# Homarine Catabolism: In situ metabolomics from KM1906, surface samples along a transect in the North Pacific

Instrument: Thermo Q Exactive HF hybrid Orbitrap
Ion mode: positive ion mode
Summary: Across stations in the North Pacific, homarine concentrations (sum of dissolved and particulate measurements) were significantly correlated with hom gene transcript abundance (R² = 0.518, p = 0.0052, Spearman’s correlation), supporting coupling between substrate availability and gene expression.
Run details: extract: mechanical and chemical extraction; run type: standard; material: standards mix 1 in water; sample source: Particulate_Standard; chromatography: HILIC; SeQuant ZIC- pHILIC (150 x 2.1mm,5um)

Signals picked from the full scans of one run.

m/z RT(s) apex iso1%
60.058 92 2.6e4 -
299.258 92 2.4e4 -
302.306 92 2.1e4 -
445.234 93 7.6e4 -
105.070 93 4.2e4 -
415.212 93 2.2e4 -
311.098 93 2.1e4 -
339.088 93 2.0e4 -
126.066 93 1.9e4 -
460.270 94 2.8e4 -
137.107 94 2.3e4 -
333.080 94 1.9e4 -
354.337 94 1.9e4 -
300.217 95 5.2e4 -
255.159 95 3.0e4 -
200.237 95 2.0e4 -
121.029 96 4.3e4 -
236.113 96 3.8e4 -
228.150 96 3.7e4 -
272.186 96 3.2e4 -
157.123 96 2.5e4 -
446.237 96 2.3e4 -
93.070 96 2.2e4 -
482.406 96 2.2e4 -
231.159 96 1.9e4 -
316.212 97 7.5e4 -
191.164 97 3.0e4 -
81.071 97 2.1e4 -
172.170 97 2.0e4 -
448.234 98 6.4e4 35
283.118 98 2.9e4 -
269.211 98 2.6e4 -
193.159 98 2.2e4 -
101.060 98 4.5e4 -
111.081 98 4.2e4 -
139.112 98 2.7e4 -
235.081 98 2.1e4 -
181.122 99 3.2e4 -
204.123 99 3.1e4 -
195.138 99 2.9e4 -
